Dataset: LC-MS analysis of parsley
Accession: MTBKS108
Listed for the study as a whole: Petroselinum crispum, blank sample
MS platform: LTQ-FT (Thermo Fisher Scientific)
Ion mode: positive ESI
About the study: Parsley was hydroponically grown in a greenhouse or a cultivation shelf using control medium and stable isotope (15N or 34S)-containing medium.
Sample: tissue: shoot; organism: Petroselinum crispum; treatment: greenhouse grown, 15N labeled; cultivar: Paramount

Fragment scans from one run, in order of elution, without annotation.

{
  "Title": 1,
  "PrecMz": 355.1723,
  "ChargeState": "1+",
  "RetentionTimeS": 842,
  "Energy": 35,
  "peaks": [[118.954, 171], [141.064, 378], [156.826, 410], [162.961, 232], [175.036, 999], [181.038, 993], [192.946, 276], [197.074, 88], [215.069, 58], [267.057, 94], [279.254, 67], [326.396, 551], [327.316, 223], [337.116, 290]]
}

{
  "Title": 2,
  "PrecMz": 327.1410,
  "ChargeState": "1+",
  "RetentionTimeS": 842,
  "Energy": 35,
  "peaks": [[119.047, 999], [133.059, 35], [145.058, 39], [165.056, 77], [183.043, 54], [194.782, 43], [205.118, 33], [215.064, 38], [251.028, 29], [265.122, 49], [270.332, 57], [283.266, 28], [291.135, 43], [309.143, 319]]
}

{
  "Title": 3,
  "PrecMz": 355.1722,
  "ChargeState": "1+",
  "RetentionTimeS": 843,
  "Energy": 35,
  "peaks": [[119.001, 58], [141.013, 283], [141.954, 57], [156.929, 254], [163.012, 124], [175.013, 999], [181.015, 500], [193.106, 184], [225.046, 43], [265.158, 50], [293.046, 97], [311.168, 68], [327.118, 80], [337.175, 255]]
}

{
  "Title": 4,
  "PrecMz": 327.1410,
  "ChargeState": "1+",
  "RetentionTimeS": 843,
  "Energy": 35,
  "peaks": [[119.003, 529], [165.098, 279], [183.140, 539], [233.138, 190], [237.197, 117], [265.135, 224], [270.141, 179], [271.304, 159], [281.113, 586], [283.328, 123], [285.226, 137], [291.253, 122], [298.125, 259], [309.091, 999]]
}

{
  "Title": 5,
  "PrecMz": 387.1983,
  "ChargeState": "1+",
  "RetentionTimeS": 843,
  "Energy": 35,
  "peaks": [[119.025, 999], [206.936, 82], [225.031, 416], [247.173, 115], [254.862, 62], [265.147, 110], [268.864, 260], [270.869, 55], [326.685, 113], [327.305, 106], [340.293, 212], [341.213, 154], [351.204, 63], [369.200, 222]]
}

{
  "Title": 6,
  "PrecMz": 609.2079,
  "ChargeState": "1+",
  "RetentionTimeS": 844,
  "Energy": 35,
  "peaks": [[246.043, 87], [311.010, 228], [343.148, 70], [353.102, 999], [363.313, 191], [379.411, 87], [415.141, 120], [433.100, 210], [447.215, 191], [463.562, 87], [468.729, 206], [477.273, 96], [505.201, 138], [591.221, 364]]
}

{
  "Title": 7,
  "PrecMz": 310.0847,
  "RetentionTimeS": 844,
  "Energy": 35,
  "peaks": [[131.052, 36], [144.941, 25], [161.953, 148], [162.951, 254], [179.958, 999], [181.033, 484], [234.034, 163], [235.056, 88], [244.927, 29], [274.049, 24], [277.902, 30], [291.103, 45], [292.031, 135], [300.934, 53]]
}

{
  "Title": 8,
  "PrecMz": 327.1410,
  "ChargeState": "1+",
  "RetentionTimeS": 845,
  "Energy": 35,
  "peaks": [[119.028, 999], [144.982, 107], [165.057, 59], [182.960, 265], [187.016, 32], [205.140, 37], [213.042, 32], [251.088, 35], [265.051, 55], [270.186, 72], [281.140, 67], [291.280, 52], [298.329, 55], [309.103, 457]]
}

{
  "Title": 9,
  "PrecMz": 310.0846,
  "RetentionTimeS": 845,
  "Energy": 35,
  "peaks": [[131.031, 50], [161.956, 124], [163.007, 254], [180.017, 999], [181.069, 499], [234.025, 159], [235.102, 86], [244.840, 31], [272.166, 23], [277.940, 33], [291.069, 50], [292.196, 108], [301.152, 40]]
}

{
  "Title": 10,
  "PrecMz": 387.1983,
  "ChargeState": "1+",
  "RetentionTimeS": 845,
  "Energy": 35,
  "peaks": [[118.953, 999], [159.070, 99], [202.911, 102], [207.013, 136], [225.111, 520], [255.080, 158], [265.276, 90], [269.301, 54], [299.159, 62], [340.360, 214], [341.259, 367], [343.306, 113], [369.161, 725], [377.855, 141]]
}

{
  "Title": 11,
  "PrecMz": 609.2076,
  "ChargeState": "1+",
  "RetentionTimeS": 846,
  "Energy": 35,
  "peaks": [[311.103, 322], [322.917, 114], [325.207, 201], [333.233, 118], [353.028, 904], [405.396, 231], [429.187, 211], [433.248, 161], [447.111, 582], [461.127, 120], [511.232, 179], [573.477, 173], [591.162, 999], [600.840, 134]]
}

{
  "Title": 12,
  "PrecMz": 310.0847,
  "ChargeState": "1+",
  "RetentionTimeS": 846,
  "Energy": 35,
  "peaks": [[131.008, 54], [144.997, 27], [161.959, 134], [163.041, 224], [179.994, 999], [180.990, 458], [233.990, 163], [235.097, 91], [244.971, 26], [272.084, 24], [278.067, 34], [291.061, 47], [292.089, 120], [301.028, 63]]
}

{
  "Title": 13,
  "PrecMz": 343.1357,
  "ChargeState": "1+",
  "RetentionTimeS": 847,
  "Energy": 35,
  "peaks": [[119.044, 52], [181.010, 158], [213.038, 133], [267.079, 31], [271.212, 32], [281.064, 53], [296.313, 118], [297.199, 50], [309.877, 41], [314.345, 999], [315.337, 61], [324.315, 451], [325.223, 222], [328.311, 37]]
}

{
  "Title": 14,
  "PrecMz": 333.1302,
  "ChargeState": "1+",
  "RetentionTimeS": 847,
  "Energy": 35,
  "peaks": [[108.998, 24], [153.005, 67], [171.090, 82], [315.168, 999]]
}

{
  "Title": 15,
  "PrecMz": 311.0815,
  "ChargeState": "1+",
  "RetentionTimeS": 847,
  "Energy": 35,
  "peaks": [[145.999, 25], [163.028, 209], [163.942, 223], [180.963, 879], [181.994, 999], [183.013, 25], [234.996, 55], [235.977, 238], [276.067, 27], [294.103, 149]]
}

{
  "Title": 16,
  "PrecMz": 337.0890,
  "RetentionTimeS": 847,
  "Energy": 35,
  "peaks": [[124.963, 999], [125.987, 114], [140.931, 97], [157.095, 78], [173.184, 90], [175.090, 786], [221.227, 63], [291.247, 74], [293.197, 123], [301.024, 114], [309.112, 87], [318.089, 394], [319.206, 650], [328.252, 139]]
}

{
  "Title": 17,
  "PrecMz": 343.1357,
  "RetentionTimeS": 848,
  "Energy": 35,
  "peaks": [[119.020, 241], [180.946, 547], [205.134, 117], [209.091, 75], [213.047, 382], [223.061, 92], [282.317, 309], [296.859, 178], [299.181, 110], [307.151, 143], [313.207, 93], [324.314, 999], [325.218, 625], [333.911, 59]]
}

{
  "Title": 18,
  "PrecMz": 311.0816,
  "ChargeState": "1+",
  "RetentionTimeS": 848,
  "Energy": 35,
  "peaks": [[146.009, 25], [162.899, 248], [164.034, 248], [181.012, 951], [182.014, 999], [183.044, 42], [235.113, 74], [236.091, 247], [276.273, 26], [294.079, 160]]
}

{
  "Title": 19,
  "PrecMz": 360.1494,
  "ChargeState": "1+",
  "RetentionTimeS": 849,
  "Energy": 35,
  "peaks": [[149.037, 51], [149.976, 80], [178.860, 136], [180.050, 324], [197.041, 314], [198.095, 646], [244.236, 51], [299.366, 81], [314.952, 91], [316.041, 61], [324.867, 46], [341.414, 999], [342.296, 327], [351.230, 45]]
}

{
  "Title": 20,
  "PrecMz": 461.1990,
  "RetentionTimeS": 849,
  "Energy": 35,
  "peaks": [[193.051, 105], [207.026, 83], [213.215, 74], [230.736, 52], [247.106, 185], [255.181, 55], [280.951, 187], [299.056, 274], [325.079, 102], [361.193, 90], [407.696, 145], [417.311, 999], [424.730, 65], [443.225, 183]]
}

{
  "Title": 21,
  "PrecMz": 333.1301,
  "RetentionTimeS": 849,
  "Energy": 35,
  "peaks": [[109.007, 23], [153.020, 65], [171.116, 81], [315.069, 999]]
}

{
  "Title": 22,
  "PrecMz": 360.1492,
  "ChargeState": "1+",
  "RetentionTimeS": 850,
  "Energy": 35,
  "peaks": [[149.022, 41], [161.045, 88], [179.072, 144], [180.023, 416], [196.996, 296], [198.151, 678], [228.168, 58], [231.230, 41], [251.991, 55], [299.754, 139], [324.349, 39], [341.337, 999], [342.266, 401], [342.902, 90]]
}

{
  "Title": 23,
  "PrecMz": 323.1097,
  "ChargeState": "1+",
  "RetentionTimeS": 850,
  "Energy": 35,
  "peaks": [[119.121, 259], [161.086, 72], [180.999, 141], [193.100, 373], [207.177, 374], [215.071, 73], [232.936, 310], [251.191, 61], [261.010, 587], [276.995, 252], [279.085, 85], [286.978, 277], [291.171, 83], [304.975, 999]]
}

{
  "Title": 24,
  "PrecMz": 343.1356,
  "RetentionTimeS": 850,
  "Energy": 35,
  "peaks": [[119.031, 969], [130.968, 60], [162.941, 89], [175.074, 49], [180.955, 409], [195.022, 63], [211.110, 77], [212.929, 159], [223.274, 48], [283.274, 80], [310.980, 59], [314.351, 999], [324.286, 947], [325.141, 708]]
}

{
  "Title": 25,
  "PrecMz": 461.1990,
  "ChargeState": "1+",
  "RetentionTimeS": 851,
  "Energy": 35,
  "peaks": [[192.919, 206], [206.977, 201], [213.044, 78], [231.114, 83], [247.158, 269], [281.152, 98], [288.745, 92], [298.986, 546], [389.980, 84], [407.696, 104], [417.204, 999], [424.665, 100], [425.843, 165], [443.221, 322]]
}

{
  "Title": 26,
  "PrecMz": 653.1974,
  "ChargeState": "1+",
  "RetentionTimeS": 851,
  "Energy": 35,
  "peaks": [[311.089, 614], [314.308, 453], [449.114, 603], [455.197, 266], [473.195, 296], [477.220, 366], [489.103, 230], [491.175, 245], [505.149, 226], [518.124, 217], [519.248, 220], [620.221, 341], [635.182, 999], [641.621, 334]]
}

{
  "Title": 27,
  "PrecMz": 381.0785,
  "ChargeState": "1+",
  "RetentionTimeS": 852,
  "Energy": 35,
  "peaks": [[200.983, 557], [205.076, 50], [218.973, 999], [232.922, 53], [247.116, 136], [289.092, 61], [290.970, 125], [293.212, 61], [319.104, 202], [320.809, 112], [335.050, 80], [345.082, 145], [362.410, 174], [363.145, 497]]
}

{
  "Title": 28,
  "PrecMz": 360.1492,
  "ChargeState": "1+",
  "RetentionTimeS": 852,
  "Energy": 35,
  "peaks": [[119.142, 50], [148.861, 60], [149.909, 83], [151.992, 56], [180.115, 416], [197.105, 307], [198.134, 536], [287.174, 78], [298.226, 39], [300.341, 39], [315.378, 108], [341.348, 999], [342.325, 342], [351.402, 41]]
}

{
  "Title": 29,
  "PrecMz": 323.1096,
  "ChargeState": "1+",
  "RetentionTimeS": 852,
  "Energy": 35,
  "peaks": [[119.033, 852], [161.082, 114], [163.065, 110], [180.975, 244], [193.030, 493], [207.037, 505], [233.057, 289], [251.036, 105], [261.003, 755], [276.877, 352], [279.103, 107], [286.942, 305], [291.198, 73], [305.062, 999]]
}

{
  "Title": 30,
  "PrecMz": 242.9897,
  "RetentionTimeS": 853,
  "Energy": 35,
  "peaks": [[84.998, 205], [99.033, 34], [129.062, 244], [145.089, 88], [165.076, 96], [169.100, 43], [183.071, 29], [194.992, 21], [196.012, 128], [197.026, 999], [199.024, 31], [215.260, 69], [224.075, 169], [225.056, 557]]
}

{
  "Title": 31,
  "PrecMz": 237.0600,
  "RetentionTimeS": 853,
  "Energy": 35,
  "peaks": [[151.029, 96], [166.014, 999], [166.981, 83], [180.191, 21], [191.008, 67], [192.985, 24], [219.062, 69], [221.128, 40]]
}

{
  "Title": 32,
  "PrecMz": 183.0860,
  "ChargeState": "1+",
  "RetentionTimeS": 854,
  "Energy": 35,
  "peaks": [[68.930, 36], [99.040, 23], [111.042, 31], [129.054, 115], [142.008, 22], [146.967, 592], [164.969, 999]]
}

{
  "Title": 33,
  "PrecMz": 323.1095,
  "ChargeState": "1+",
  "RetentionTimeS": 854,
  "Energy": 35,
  "peaks": [[119.033, 999], [143.067, 30], [160.985, 38], [165.051, 41], [181.006, 109], [192.959, 297], [207.036, 147], [233.003, 125], [260.922, 289], [276.966, 118], [278.976, 76], [286.878, 138], [291.017, 31], [304.975, 498]]
}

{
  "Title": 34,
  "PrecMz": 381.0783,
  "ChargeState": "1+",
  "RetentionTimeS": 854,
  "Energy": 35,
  "peaks": [[165.157, 34], [200.906, 984], [217.042, 27], [219.011, 999], [232.958, 90], [247.146, 43], [257.293, 70], [290.957, 118], [293.183, 130], [319.060, 380], [345.033, 77], [362.406, 132], [363.122, 508], [371.891, 38]]
}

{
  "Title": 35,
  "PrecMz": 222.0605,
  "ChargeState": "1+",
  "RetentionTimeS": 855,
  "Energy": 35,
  "peaks": [[112.907, 86], [168.993, 93], [186.773, 999], [203.895, 96], [204.871, 133]]
}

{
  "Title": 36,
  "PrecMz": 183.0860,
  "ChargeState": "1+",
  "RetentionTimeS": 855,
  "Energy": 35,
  "peaks": [[68.987, 39], [99.023, 26], [111.032, 32], [129.062, 107], [141.870, 33], [146.971, 620], [164.939, 999]]
}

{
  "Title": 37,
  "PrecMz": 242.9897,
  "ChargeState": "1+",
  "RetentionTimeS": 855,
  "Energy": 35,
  "peaks": [[85.020, 167], [98.997, 43], [129.038, 196], [145.169, 93], [165.153, 51], [196.999, 999], [215.161, 49], [224.049, 93], [225.120, 380]]
}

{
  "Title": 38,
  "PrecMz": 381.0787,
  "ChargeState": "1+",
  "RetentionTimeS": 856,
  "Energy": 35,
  "peaks": [[201.009, 999], [207.233, 67], [219.059, 976], [233.019, 61], [265.054, 63], [289.094, 103], [291.097, 150], [293.090, 73], [319.048, 415], [335.078, 91], [337.039, 56], [344.731, 137], [362.391, 213], [363.126, 679]]
}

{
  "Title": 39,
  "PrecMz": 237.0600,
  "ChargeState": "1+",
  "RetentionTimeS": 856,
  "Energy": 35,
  "peaks": [[151.081, 85], [166.018, 999], [166.997, 121], [190.947, 62], [193.008, 29], [219.053, 63], [221.174, 22]]
}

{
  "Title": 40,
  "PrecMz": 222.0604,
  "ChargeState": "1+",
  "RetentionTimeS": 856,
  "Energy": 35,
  "peaks": [[112.990, 88], [168.903, 92], [185.206, 25], [186.844, 999], [204.106, 75]]
}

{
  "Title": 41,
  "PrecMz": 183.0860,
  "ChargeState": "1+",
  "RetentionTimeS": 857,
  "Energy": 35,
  "peaks": [[68.993, 35], [99.008, 23], [110.924, 33], [129.043, 115], [141.853, 28], [146.970, 634], [164.966, 999]]
}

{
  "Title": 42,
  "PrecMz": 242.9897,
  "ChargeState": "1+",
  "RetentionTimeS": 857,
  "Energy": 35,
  "peaks": [[84.919, 191], [98.925, 30], [128.932, 271], [145.091, 189], [152.979, 33], [159.052, 24], [165.030, 29], [169.111, 57], [196.090, 53], [197.167, 999], [215.047, 34], [224.022, 82], [225.070, 226]]
}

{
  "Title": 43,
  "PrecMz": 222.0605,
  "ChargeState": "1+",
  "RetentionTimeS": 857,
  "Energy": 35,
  "peaks": [[112.997, 976], [129.976, 75], [142.957, 143], [152.008, 128], [168.904, 999], [175.130, 89], [176.128, 39], [185.224, 145], [203.071, 97], [203.947, 843]]
}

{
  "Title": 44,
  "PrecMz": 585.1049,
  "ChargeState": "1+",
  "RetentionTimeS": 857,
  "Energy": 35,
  "peaks": [[273.207, 135], [303.126, 276], [347.984, 88], [381.092, 999], [405.006, 286], [408.805, 124], [423.116, 367], [435.188, 94], [439.213, 90], [450.999, 92], [505.417, 101], [549.104, 230], [566.809, 316], [567.647, 281]]
}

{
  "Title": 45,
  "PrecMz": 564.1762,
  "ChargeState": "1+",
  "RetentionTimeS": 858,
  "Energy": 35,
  "peaks": [[222.058, 209], [232.847, 164], [255.161, 551], [312.905, 488], [313.790, 175], [343.067, 181], [359.934, 569], [366.703, 205], [370.295, 236], [433.874, 845], [453.376, 195], [467.705, 370], [545.178, 574], [545.903, 999]]
}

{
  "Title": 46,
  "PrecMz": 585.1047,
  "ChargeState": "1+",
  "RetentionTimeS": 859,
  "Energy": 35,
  "peaks": [[319.141, 73], [332.827, 60], [344.929, 74], [381.107, 999], [405.316, 76], [409.008, 87], [423.202, 177], [451.040, 131], [452.998, 185], [494.332, 67], [495.062, 93], [517.020, 86], [566.469, 221], [567.247, 156]]
}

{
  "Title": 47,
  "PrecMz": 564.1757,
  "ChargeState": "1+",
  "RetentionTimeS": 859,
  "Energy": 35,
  "peaks": [[250.875, 859], [342.164, 432], [359.154, 366], [359.975, 999], [366.929, 314], [372.092, 325], [387.838, 305], [402.205, 226], [403.863, 225], [429.848, 380], [431.491, 436], [433.852, 488], [445.828, 219], [546.924, 218]]
}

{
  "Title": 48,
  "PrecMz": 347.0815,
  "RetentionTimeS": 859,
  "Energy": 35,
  "peaks": [[227.137, 41], [271.014, 422], [283.112, 20], [301.065, 29], [328.315, 104], [329.070, 999]]
}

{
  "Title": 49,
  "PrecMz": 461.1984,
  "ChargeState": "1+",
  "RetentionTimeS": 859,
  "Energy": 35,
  "peaks": [[162.885, 264], [192.964, 394], [207.061, 421], [224.981, 172], [247.013, 564], [281.104, 416], [299.004, 624], [325.075, 400], [327.137, 176], [363.115, 220], [407.742, 238], [417.159, 999], [425.188, 170], [443.104, 621]]
}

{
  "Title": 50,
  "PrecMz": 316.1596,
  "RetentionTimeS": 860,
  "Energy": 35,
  "peaks": [[153.991, 262], [186.935, 82], [219.914, 112], [227.831, 215], [240.231, 82], [256.183, 203], [258.056, 84], [270.916, 76], [272.077, 290], [287.122, 321], [298.244, 999], [301.129, 99], [302.010, 103], [307.252, 80]]
}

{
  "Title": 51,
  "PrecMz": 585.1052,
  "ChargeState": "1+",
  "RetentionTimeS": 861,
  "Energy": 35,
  "peaks": [[279.145, 56], [303.086, 70], [315.141, 68], [332.936, 64], [345.383, 59], [381.147, 999], [404.943, 124], [408.954, 225], [413.438, 57], [422.913, 169], [453.367, 113], [455.071, 64], [493.070, 97], [566.945, 174]]
}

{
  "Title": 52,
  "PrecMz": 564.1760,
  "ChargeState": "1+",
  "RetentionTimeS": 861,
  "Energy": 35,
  "peaks": [[213.102, 255], [225.071, 241], [255.046, 406], [317.267, 204], [359.994, 999], [361.277, 318], [371.044, 367], [388.185, 505], [429.086, 228], [429.950, 384], [434.192, 282], [492.252, 219], [528.841, 298], [545.772, 362]]
}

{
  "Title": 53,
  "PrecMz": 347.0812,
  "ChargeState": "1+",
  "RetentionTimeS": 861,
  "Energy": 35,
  "peaks": [[227.093, 35], [269.996, 25], [271.078, 448], [301.111, 32], [328.357, 128], [329.114, 999]]
}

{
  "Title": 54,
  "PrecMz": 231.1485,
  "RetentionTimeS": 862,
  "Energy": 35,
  "peaks": [[114.978, 47], [125.040, 63], [127.032, 27], [143.090, 999], [170.959, 98], [185.011, 27], [213.061, 90]]
}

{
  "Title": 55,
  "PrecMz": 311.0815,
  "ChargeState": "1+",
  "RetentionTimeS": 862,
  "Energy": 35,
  "peaks": [[145.020, 24], [162.961, 252], [180.118, 47], [180.995, 999], [234.929, 163], [293.075, 75]]
}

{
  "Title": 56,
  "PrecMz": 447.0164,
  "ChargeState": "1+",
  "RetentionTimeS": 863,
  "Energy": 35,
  "peaks": [[242.939, 155], [248.955, 164], [285.064, 298], [295.248, 264], [311.077, 166], [312.988, 169], [348.690, 100], [355.188, 458], [375.230, 108], [384.391, 155], [402.681, 178], [411.050, 156], [416.976, 108], [429.233, 999]]
}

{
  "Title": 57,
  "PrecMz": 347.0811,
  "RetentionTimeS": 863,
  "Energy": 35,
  "peaks": [[227.168, 38], [270.998, 393], [283.048, 25], [329.057, 999]]
}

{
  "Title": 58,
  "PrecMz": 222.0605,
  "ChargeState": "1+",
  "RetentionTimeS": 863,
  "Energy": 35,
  "peaks": [[106.912, 29], [112.990, 82], [113.974, 38], [151.980, 94], [152.932, 23], [168.872, 77], [170.032, 57], [177.134, 49], [186.817, 999], [187.786, 565], [204.904, 313], [205.800, 83], [207.068, 50]]
}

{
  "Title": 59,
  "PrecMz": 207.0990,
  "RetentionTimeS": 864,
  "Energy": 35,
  "peaks": [[88.873, 32], [126.977, 28], [133.060, 68], [135.008, 151], [144.951, 43], [146.998, 111], [150.990, 109], [160.966, 374], [171.093, 272], [175.018, 70], [178.957, 54], [189.010, 999]]
}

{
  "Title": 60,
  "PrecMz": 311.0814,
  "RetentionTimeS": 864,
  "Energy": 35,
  "peaks": [[144.949, 23], [162.914, 244], [180.911, 999], [235.113, 160], [293.116, 78]]
}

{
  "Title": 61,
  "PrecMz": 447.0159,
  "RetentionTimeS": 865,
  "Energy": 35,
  "peaks": [[149.163, 225], [248.768, 479], [255.173, 228], [267.284, 229], [284.701, 540], [295.225, 935], [313.073, 390], [314.374, 219], [345.080, 442], [349.043, 213], [355.085, 880], [385.038, 214], [428.329, 407], [429.101, 999]]
}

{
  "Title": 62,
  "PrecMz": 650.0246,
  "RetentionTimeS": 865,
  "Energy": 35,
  "peaks": [[324.330, 293], [342.838, 708], [446.228, 268], [470.124, 333], [520.453, 643], [534.153, 356], [571.981, 255], [612.851, 312], [631.224, 999]]
}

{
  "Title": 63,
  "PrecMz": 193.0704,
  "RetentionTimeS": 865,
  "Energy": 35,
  "peaks": [[109.025, 53], [128.977, 66], [135.164, 40], [137.039, 31], [146.936, 999], [149.020, 37], [150.878, 58], [156.924, 274], [163.154, 34], [163.991, 35], [165.023, 198], [174.105, 69], [175.066, 613], [184.146, 39]]
}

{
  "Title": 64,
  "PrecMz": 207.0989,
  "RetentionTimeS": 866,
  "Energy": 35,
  "peaks": [[88.962, 30], [116.880, 29], [133.055, 70], [134.940, 203], [145.067, 48], [146.963, 97], [151.044, 103], [161.043, 351], [164.974, 27], [170.986, 250], [174.951, 59], [178.902, 45], [189.005, 999]]
}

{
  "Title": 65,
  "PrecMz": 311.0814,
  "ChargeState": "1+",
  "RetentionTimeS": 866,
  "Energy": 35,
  "peaks": [[145.062, 27], [162.977, 256], [180.930, 999], [235.060, 160], [293.088, 78]]
}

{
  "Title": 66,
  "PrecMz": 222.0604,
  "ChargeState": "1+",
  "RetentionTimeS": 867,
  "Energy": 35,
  "peaks": [[106.954, 35], [113.011, 81], [113.979, 72], [152.032, 96], [153.070, 30], [168.999, 77], [169.976, 97], [177.008, 46], [187.896, 999], [195.168, 24], [204.827, 522], [205.847, 136], [207.070, 82]]
}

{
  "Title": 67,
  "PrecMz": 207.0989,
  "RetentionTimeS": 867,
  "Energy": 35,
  "peaks": [[88.988, 40], [103.031, 22], [133.036, 74], [134.952, 193], [143.050, 24], [145.043, 51], [146.982, 91], [151.022, 137], [161.055, 339], [171.029, 238], [174.980, 69], [178.946, 37], [189.100, 999]]
}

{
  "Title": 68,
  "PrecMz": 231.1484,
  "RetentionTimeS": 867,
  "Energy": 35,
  "peaks": [[70.973, 169], [115.000, 44], [124.904, 80], [127.122, 26], [142.983, 999], [170.976, 88], [213.103, 46]]
}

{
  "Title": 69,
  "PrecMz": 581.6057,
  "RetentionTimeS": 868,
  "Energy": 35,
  "peaks": [[238.994, 269], [357.336, 147], [359.957, 162], [377.202, 624], [387.008, 186], [388.961, 140], [399.172, 176], [404.984, 999], [419.105, 266], [447.004, 400], [499.957, 149], [519.095, 147], [563.133, 464], [564.346, 163]]
}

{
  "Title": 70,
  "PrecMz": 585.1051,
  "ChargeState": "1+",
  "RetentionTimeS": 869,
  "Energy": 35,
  "peaks": [[251.204, 205], [320.868, 162], [354.045, 171], [382.049, 815], [404.983, 240], [406.133, 377], [410.127, 187], [424.375, 213], [451.191, 163], [452.172, 259], [453.114, 999], [478.196, 265], [495.452, 615], [568.274, 798]]
}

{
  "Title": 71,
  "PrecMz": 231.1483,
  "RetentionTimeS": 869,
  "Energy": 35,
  "peaks": [[71.014, 156], [114.953, 45], [125.039, 75], [127.055, 36], [142.963, 999], [171.020, 109], [185.007, 25], [213.008, 65]]
}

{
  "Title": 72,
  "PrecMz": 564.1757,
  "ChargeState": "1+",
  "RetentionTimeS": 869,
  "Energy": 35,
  "peaks": [[215.262, 215], [353.390, 119], [361.011, 999], [385.158, 158], [385.873, 171], [403.083, 336], [419.094, 170], [427.000, 120], [430.999, 238], [445.843, 183], [467.126, 240], [519.134, 202], [532.941, 105], [546.866, 568]]
}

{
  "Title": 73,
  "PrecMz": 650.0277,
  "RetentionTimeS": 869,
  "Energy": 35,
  "peaks": [[245.014, 499], [303.194, 345], [367.334, 837], [445.288, 231], [446.215, 411], [457.392, 999], [517.081, 277], [535.854, 345], [551.512, 481], [586.991, 596], [593.417, 475], [631.442, 413]]
}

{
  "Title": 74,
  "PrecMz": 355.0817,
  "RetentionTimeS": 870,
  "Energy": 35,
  "peaks": [[151.037, 163], [157.106, 92], [174.999, 228], [181.001, 69], [193.086, 55], [195.223, 47], [265.092, 74], [267.065, 46], [297.275, 38], [313.148, 168], [326.296, 999], [327.363, 354], [331.408, 38], [337.073, 622]]
}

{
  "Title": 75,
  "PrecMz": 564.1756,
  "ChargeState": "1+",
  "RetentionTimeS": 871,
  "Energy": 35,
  "peaks": [[313.232, 374], [313.957, 209], [327.223, 200], [343.064, 403], [352.902, 354], [361.158, 195], [373.041, 560], [382.986, 261], [431.039, 999], [432.382, 259], [433.440, 252], [519.584, 220], [529.211, 223], [547.094, 656]]
}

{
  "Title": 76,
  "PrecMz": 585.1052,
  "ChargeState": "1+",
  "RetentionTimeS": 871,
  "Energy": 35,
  "peaks": [[189.141, 435], [275.994, 214], [333.808, 179], [381.183, 273], [382.039, 801], [394.139, 200], [410.121, 245], [432.951, 214], [454.445, 211], [494.261, 469], [495.289, 203], [522.248, 355], [567.791, 999], [568.540, 347]]
}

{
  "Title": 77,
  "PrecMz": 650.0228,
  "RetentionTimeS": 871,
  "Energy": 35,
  "peaks": [[208.934, 380], [221.229, 193], [301.307, 720], [339.337, 249], [345.186, 540], [379.919, 465], [446.312, 400], [487.844, 353], [518.587, 621], [631.128, 700], [632.456, 849], [640.877, 999]]
}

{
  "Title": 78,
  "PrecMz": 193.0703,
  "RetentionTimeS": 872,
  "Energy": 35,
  "peaks": [[62.987, 28], [109.055, 27], [118.883, 27], [133.013, 36], [135.166, 25], [137.079, 46], [138.826, 28], [146.943, 999], [149.136, 54], [150.923, 57], [156.913, 376], [164.122, 31], [165.122, 331], [175.005, 739]]
}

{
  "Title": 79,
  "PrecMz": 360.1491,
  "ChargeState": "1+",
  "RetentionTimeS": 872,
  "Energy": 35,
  "peaks": [[126.932, 38], [144.857, 37], [162.896, 101], [180.133, 59], [197.042, 116], [198.093, 132], [289.092, 103], [299.248, 26], [323.287, 41], [324.305, 303], [324.920, 999], [341.373, 318], [342.285, 144], [342.930, 880]]
}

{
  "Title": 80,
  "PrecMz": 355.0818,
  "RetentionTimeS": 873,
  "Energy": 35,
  "peaks": [[149.120, 85], [151.102, 161], [156.953, 114], [175.104, 181], [180.945, 85], [194.972, 54], [225.041, 68], [239.060, 62], [282.231, 38], [313.200, 177], [326.374, 999], [327.370, 370], [337.120, 392], [346.155, 69]]
}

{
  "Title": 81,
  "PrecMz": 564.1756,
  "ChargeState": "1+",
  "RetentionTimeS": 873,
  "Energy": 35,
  "peaks": [[313.100, 294], [350.055, 444], [361.197, 538], [373.305, 563], [381.315, 369], [389.202, 518], [403.170, 369], [404.290, 327], [415.000, 282], [430.851, 770], [475.117, 306], [505.409, 498], [520.432, 313], [547.168, 999]]
}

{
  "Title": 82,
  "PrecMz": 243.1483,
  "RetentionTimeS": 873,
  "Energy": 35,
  "peaks": [[84.962, 247], [99.085, 46], [129.009, 320], [145.144, 177], [159.047, 28], [169.101, 46], [197.022, 999], [215.181, 44], [225.060, 123]]
}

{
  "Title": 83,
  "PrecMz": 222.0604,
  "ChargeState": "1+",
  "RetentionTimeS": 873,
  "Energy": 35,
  "peaks": [[112.977, 94], [113.962, 27], [151.976, 103], [152.908, 36], [168.990, 73], [169.884, 30], [177.094, 38], [186.804, 999], [187.834, 603], [205.017, 270], [205.883, 95], [207.095, 77]]
}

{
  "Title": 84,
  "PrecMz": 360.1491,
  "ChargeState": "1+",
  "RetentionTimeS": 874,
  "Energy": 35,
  "peaks": [[162.821, 64], [180.125, 78], [197.029, 89], [198.049, 91], [258.890, 63], [276.703, 61], [288.953, 122], [306.314, 49], [306.937, 141], [324.190, 159], [324.865, 999], [341.388, 396], [342.320, 214], [342.974, 813]]
}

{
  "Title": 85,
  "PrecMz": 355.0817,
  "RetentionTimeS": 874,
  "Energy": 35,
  "peaks": [[141.114, 59], [151.061, 221], [174.988, 91], [181.085, 40], [192.909, 51], [267.118, 96], [291.223, 54], [313.119, 98], [319.140, 65], [326.365, 999], [327.286, 360], [330.888, 89], [337.053, 365], [343.875, 76]]
}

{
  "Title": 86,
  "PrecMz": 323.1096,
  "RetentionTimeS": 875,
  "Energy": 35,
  "peaks": [[116.941, 29], [119.060, 999], [161.040, 25], [193.094, 29], [207.097, 124], [232.999, 189], [261.015, 317], [276.865, 130], [278.990, 105], [287.025, 126], [305.070, 536]]
}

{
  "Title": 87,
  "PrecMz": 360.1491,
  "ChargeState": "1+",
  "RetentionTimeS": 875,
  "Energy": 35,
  "peaks": [[181.075, 116], [199.115, 377], [229.251, 88], [231.243, 174], [269.144, 208], [290.026, 58], [315.203, 62], [317.223, 229], [324.659, 185], [325.356, 296], [326.182, 106], [342.340, 235], [343.025, 999], [343.958, 348]]
}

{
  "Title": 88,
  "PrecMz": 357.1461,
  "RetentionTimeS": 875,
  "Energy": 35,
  "peaks": [[117.883, 93], [119.142, 61], [151.030, 46], [161.018, 149], [177.022, 488], [195.112, 999], [207.087, 181], [217.149, 52], [235.217, 118], [297.211, 65], [311.065, 75], [314.306, 77], [315.372, 90], [339.418, 367]]
}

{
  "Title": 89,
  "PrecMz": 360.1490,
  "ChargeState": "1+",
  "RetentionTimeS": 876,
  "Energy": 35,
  "peaks": [[144.864, 87], [163.080, 39], [179.045, 45], [180.111, 66], [197.055, 93], [198.108, 126], [258.899, 47], [288.910, 223], [307.077, 93], [324.177, 269], [324.915, 999], [341.380, 375], [342.264, 289], [342.968, 913]]
}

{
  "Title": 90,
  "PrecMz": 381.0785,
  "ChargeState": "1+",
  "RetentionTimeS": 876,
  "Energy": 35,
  "peaks": [[201.004, 866], [218.947, 999], [243.115, 49], [247.185, 71], [264.850, 44], [275.244, 66], [290.041, 98], [290.990, 333], [293.230, 88], [319.020, 546], [335.042, 106], [337.061, 39], [344.972, 111], [362.923, 406]]
}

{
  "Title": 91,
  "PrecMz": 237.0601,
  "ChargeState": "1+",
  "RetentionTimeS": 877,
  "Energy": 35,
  "peaks": [[151.065, 83], [165.976, 999], [167.112, 130], [191.068, 49], [219.056, 79], [221.200, 30]]
}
